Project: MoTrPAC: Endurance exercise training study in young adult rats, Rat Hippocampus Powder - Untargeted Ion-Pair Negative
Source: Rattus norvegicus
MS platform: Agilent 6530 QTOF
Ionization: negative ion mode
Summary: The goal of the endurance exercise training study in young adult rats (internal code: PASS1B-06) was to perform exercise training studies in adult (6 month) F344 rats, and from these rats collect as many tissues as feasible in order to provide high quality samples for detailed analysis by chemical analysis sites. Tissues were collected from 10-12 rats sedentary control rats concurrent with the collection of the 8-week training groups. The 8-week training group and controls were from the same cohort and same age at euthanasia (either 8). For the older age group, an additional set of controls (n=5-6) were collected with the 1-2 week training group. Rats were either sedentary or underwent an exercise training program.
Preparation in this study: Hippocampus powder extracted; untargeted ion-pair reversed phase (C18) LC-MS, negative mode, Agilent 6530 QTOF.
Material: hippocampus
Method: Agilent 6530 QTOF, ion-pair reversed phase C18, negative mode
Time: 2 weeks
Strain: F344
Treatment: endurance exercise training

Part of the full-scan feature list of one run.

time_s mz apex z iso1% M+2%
573 174.041 3.3e4 1 8 -
573 785.105 1.3e4 1 28 -
573 686.123 7.1e3 1 22 10
573 807.087 6.4e3 1 30 -
578 1139.116 7.3e3 1 50 19
579 558.064 1.4e5 1 18 5
579 1117.134 7.9e3 1 35 -
579 643.042 7.4e3 1 28 10
579 382.101 5.9e3 1 26 -
579 687.051 5.4e3 1 32 17
580 665.068 2.1e4 1 25 11
580 580.046 9.0e3 1 25 -
580 525.019 8.5e3 1 18 -
581 1001.088 1.6e4 1 37 13
581 1023.069 1.1e4 1 31 12
582 885.041 1.9e4 1 29 8
583 442.018 3.9e4 1 14 5
583 907.023 1.2e4 1 27 8
583 846.020 6.9e3 1 29 9
584 402.995 8.1e3 1 16 -
586 1185.091 5.7e3 1 32 16
587 61.990 5.4e3 - - -
588 742.068 6.2e4 1 28 8
588 840.035 2.0e4 1 32 14
588 507.141 1.3e4 1 25 13
588 605.108 6.5e3 1 31 -
588 862.018 6.4e3 1 27 11
588 620.021 5.9e3 1 33 8
588 764.052 5.3e3 1 32 -
589 96.961 7.7e3 - - -
589 194.928 7.1e3 - - -
590 784.067 1.8e4 1 28 11
590 762.085 1.6e4 1 26 -
591 664.118 4.8e5 1 27 6
591 686.100 2.5e4 1 22 8
591 1124.063 8.9e3 1 32 20
591 1082.063 8.1e3 1 37 17
592 1004.114 4.8e4 1 33 10
592 1026.095 1.9e4 1 35 9
593 1091.147 2.9e4 1 40 14
593 1113.127 6.6e3 1 34 15
593 523.990 5.9e3 1 19 13
594 678.985 7.0e4 1 14 6
594 338.989 6.6e4 1 6 3
594 1040.963 2.2e4 1 21 9
594 700.967 2.0e4 1 20 9
595 766.019 2.3e5 1 20 6
595 1193.047 3.2e4 1 33 13
595 1127.996 3.0e4 1 31 11
595 1106.014 2.6e4 1 28 12
595 1149.978 8.0e3 1 35 13
596 426.023 1.8e5 1 14 3
596 853.052 1.1e5 1 27 7
596 572.080 4.3e4 1 19 6
596 788.000 2.8e4 1 22 7
596 809.983 6.0e3 1 21 -
596 999.109 5.7e3 1 39 -
597 796.029 1.2e4 1 24 8
597 448.005 1.1e4 1 14 -
597 511.000 9.5e3 1 14 -
597 708.996 5.8e3 - - -
598 875.033 2.0e4 1 26 10
598 660.974 9.5e3 - - -
598 693.000 6.0e3 - - -
599 748.008 1.7e4 1 22 9
599 780.034 9.7e3 - - -
600 640.030 8.9e3 1 22 -
601 405.029 6.1e3 1 15 -
603 191.020 1.2e4 - - -
612 678.985 7.4e3 1 15 9
612 700.967 5.3e3 1 15 -
617 422.087 1.2e4 1 23 -
619 61.989 1.3e4 - - -
620 146.966 9.1e3 - - -
623 695.102 6.4e3 1 30 -
623 1021.175 5.7e3 1 45 20
624 325.066 2.6e4 1 18 4
624 673.120 1.6e4 1 26 14
624 615.140 1.1e4 1 28 8
624 388.061 7.9e3 - - -
624 403.009 6.4e3 1 28 12
624 593.159 6.3e3 - - -
625 629.156 3.5e5 1 25 7
625 607.174 3.2e5 1 25 6
625 303.084 3.2e5 1 13 3
625 955.228 9.8e4 1 39 12
625 651.138 6.5e4 1 28 11
625 285.073 5.8e4 1 11 2
625 977.210 5.7e4 1 40 13
625 999.192 1.8e4 1 39 17
625 971.196 1.0e4 1 39 18
625 645.123 1.0e4 1 37 -
625 347.048 6.3e3 - - -
629 788.139 1.8e4 1 35 -
629 766.157 9.4e3 1 35 -
630 687.107 1.8e4 1 24 -
630 810.121 6.0e3 1 35 -
631 462.067 4.2e4 1 18 4
631 925.141 1.2e4 1 38 14
632 484.049 2.7e4 1 18 4
632 947.122 1.1e4 1 35 -
632 969.104 8.1e3 1 39 11
633 691.276 5.1e4 1 44 14
633 408.130 2.4e4 1 23 -
633 345.135 1.6e4 1 26 8
633 852.172 7.4e3 1 42 19
633 713.258 6.6e3 1 48 20
634 427.138 7.0e3 1 20 -
634 445.060 7.0e3 1 30 13
635 430.113 6.3e3 1 35 -
638 579.027 3.3e4 1 16 5
638 601.010 9.3e3 1 18 -
638 622.991 5.4e3 1 20 -
639 146.966 1.1e4 - - -
639 521.984 5.5e3 1 20 -
640 686.141 1.8e4 1 34 14
643 991.210 1.1e4 1 37 18
643 806.132 9.5e3 1 40 7
644 784.150 3.6e4 1 35 9
649 663.114 2.3e4 1 25 8
649 320.063 1.4e4 1 19 -
649 685.096 8.5e3 - - -
651 849.040 1.5e4 1 27 15
651 871.022 7.7e3 1 28 15
653 505.989 5.2e4 1 16 5
653 744.083 2.3e4 1 27 9
653 1012.983 8.6e3 1 39 9
653 1034.965 7.8e3 1 33 9
654 527.970 1.3e4 1 18 6
655 766.066 6.0e3 1 30 -
658 652.046 7.4e3 1 20 -
673 326.193 2.9e4 1 15 -
673 124.984 2.3e4 - - -
673 130.944 8.1e3 - - -
676 1124.086 7.8e3 1 44 24
677 1071.174 7.6e4 1 38 19
677 1093.156 3.1e4 1 41 23
677 1115.138 1.6e4 1 43 29
677 1137.120 8.9e3 1 40 20
682 766.105 2.3e5 1 26 12
682 788.087 6.4e4 1 27 13
682 810.068 1.7e4 1 31 12
682 873.063 1.5e4 1 30 13
683 895.046 1.7e4 1 30 16
683 1065.000 7.3e3 1 33 16
688 830.099 6.4e3 1 36 15
689 808.117 1.8e4 1 31 -
691 980.016 1.6e5 1 23 5
691 955.972 8.8e3 - - -
692 982.991 8.7e4 1 20 5
700 212.979 6.2e3 - - -
715 399.323 1.0e4 1 23 -
715 402.297 9.3e3 1 20 -
784 352.076 7.3e3 1 27 -
809 473.218 1.1e4 1 32 -
809 558.328 5.7e3 1 43 -
822 277.181 8.5e3 1 21 -
822 362.159 5.5e3 - - -
825 537.343 6.1e3 1 42 -
826 542.334 3.5e5 1 33 6
826 539.359 2.9e5 1 34 8
826 61.989 1.4e5 - - -
826 1019.703 1.2e4 1 68 30
826 146.966 1.2e4 - - -
826 515.315 6.4e3 1 30 37
826 141.017 6.1e3 - - -
837 59.014 7.5e3 - - -
850 980.998 5.3e3 - - -
853 470.249 1.5e4 - - -
862 529.340 1.3e4 1 33 -
863 265.142 2.6e4 1 13 6
864 124.982 1.2e4 - - -
865 297.146 4.3e4 1 20 6
865 382.122 8.8e3 1 23 -
866 637.048 6.1e3 1 23 14
866 552.072 5.6e3 1 23 -
866 467.097 5.5e3 1 31 -
867 561.345 1.4e4 1 41 11
873 326.185 1.7e4 - - -
876 979.993 1.8e4 - - -
876 481.114 1.0e4 1 25 -
876 146.963 9.8e3 - - -
876 566.089 8.9e3 1 30 -
876 651.066 7.1e3 1 26 -
876 736.042 6.1e3 1 30 -
876 481.289 5.9e3 1 46 -
877 313.165 7.5e3 - - -
879 808.581 7.5e3 - - -
879 953.445 6.5e3 - - -
880 980.015 1.7e4 - - -
880 421.227 1.4e4 1 28 -
880 576.376 1.1e4 1 34 -
880 361.188 9.2e3 1 31 -
880 393.173 6.1e3 - - -
882 808.597 7.4e3 - - -
883 643.289 1.2e4 1 40 -
884 704.266 3.1e4 1 32 8
884 531.273 1.1e4 1 33 -
884 874.220 8.5e3 1 33 11
884 959.198 5.5e3 - - -
